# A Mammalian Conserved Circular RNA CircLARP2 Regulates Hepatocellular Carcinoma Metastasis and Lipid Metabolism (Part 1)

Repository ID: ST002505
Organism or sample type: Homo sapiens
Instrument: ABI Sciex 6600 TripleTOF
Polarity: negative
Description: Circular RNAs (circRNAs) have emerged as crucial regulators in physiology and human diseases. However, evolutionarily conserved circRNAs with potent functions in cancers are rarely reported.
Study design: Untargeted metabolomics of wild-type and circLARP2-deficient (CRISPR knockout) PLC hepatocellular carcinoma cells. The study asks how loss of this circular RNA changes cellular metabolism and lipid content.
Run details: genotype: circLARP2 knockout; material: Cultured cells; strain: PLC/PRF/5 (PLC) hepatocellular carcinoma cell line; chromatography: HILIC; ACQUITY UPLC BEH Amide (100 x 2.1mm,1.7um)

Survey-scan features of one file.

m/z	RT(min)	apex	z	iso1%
293.177	2.24	1.6e5	-	-
526.255	2.24	1.3e5	-	-
562.231	2.24	1.0e5	-	-
566.243	2.26	4.4e5	1	31
433.274	2.26	4.3e5	-	-
634.232	2.26	4.0e5	1	34
640.249	2.26	3.6e5	1	30
702.219	2.26	2.9e5	1	30
770.206	2.26	1.8e5	1	31
520.237	2.26	1.6e5	-	-
656.214	2.26	1.6e5	-	-
329.032	2.26	1.5e5	-	-
311.203	2.26	1.0e5	-	-
838.194	2.26	9.1e4	-	-
494.244	2.28	2.3e5	1	32
588.227	2.28	1.3e5	-	-
776.223	2.28	1.2e5	-	-
521.263	2.28	1.2e5	-	-
233.155	2.28	9.0e4	-	-
302.900	2.28	8.8e4	-	-
477.262	2.28	8.8e4	-	-
435.290	2.30	3.9e5	-	-
552.370	2.31	4.9e5	1	27
492.349	2.31	1.7e5	1	39
580.364	2.31	1.6e5	1	33
312.256	2.33	1.9e5	1	22
466.296	2.33	1.4e5	-	-
537.369	2.33	1.4e5	-	-
598.277	2.35	1.6e5	1	26
660.247	2.35	1.1e5	-	-
444.314	2.35	9.2e4	-	-
530.289	2.37	4.5e5	1	23
592.259	2.37	1.3e5	-	-
666.264	2.37	1.1e5	1	35
538.354	2.38	8.8e4	-	-
694.433	2.40	1.4e5	-	-
358.244	2.49	3.9e5	1	20
349.243	2.49	1.4e5	1	20
426.231	2.49	1.0e5	1	29
338.272	2.51	9.6e4	-	-
451.285	2.53	1.5e5	1	24
497.398	2.54	1.7e5	1	42
487.369	2.54	1.0e5	1	28
344.282	2.56	1.2e5	-	-
515.213	2.60	1.6e5	1	32
583.201	2.60	1.2e5	1	41
351.267	2.62	4.5e5	1	21
521.230	2.62	1.8e5	1	19
443.213	2.62	1.1e5	-	-
339.267	2.62	1.1e5	-	-
307.277	2.62	1.1e5	-	-
651.189	2.62	9.1e4	-	-
589.218	2.62	8.9e4	-	-
453.243	2.63	5.9e5	1	28
328.233	2.65	3.4e5	1	21
735.445	2.65	3.3e5	1	47
396.221	2.65	2.9e5	1	23
339.234	2.67	1.5e5	-	-
388.309	2.67	1.2e5	-	-
508.343	2.69	7.7e5	1	27
704.340	2.69	1.5e5	1	35
521.335	2.69	1.2e5	1	43
636.352	2.70	3.3e5	1	30
479.258	2.72	1.9e5	-	-
360.269	2.72	1.6e5	-	-
480.348	2.72	1.4e5	1	26
411.361	2.72	1.0e5	-	-
447.350	2.72	9.9e4	1	36
411.270	2.74	7.9e5	1	28
450.301	2.74	4.5e5	1	27
370.298	2.74	2.2e5	1	33
225.898	2.74	1.3e5	-	-
377.283	2.74	1.2e5	-	-
592.273	2.74	1.1e5	-	-
356.282	2.76	1.9e5	-	-
354.249	2.76	1.2e5	-	-
523.351	2.76	1.2e5	-	-
669.397	2.76	1.1e5	1	54
422.236	2.76	9.7e4	-	-
594.380	2.78	6.7e5	1	36
327.234	2.78	6.6e5	-	-
423.280	2.78	4.6e5	1	26
395.222	2.78	4.1e5	-	-
457.193	2.78	3.0e5	1	32
534.359	2.78	1.9e5	1	35
232.915	2.78	1.9e5	-	-
525.180	2.78	1.8e5	-	-
463.291	2.78	1.7e5	-	-
593.168	2.78	1.5e5	1	42
300.255	2.78	1.3e5	-	-
290.227	2.78	1.2e5	-	-
661.156	2.78	1.1e5	1	35
463.210	2.78	1.1e5	-	-
662.368	2.78	1.0e5	1	48
531.197	2.78	9.1e4	-	-
368.891	2.79	1.7e5	-	-
504.868	2.81	1.0e5	-	-
430.862	2.81	9.5e4	-	-
616.287	2.85	3.3e5	1	38
538.270	2.85	1.1e5	-	-
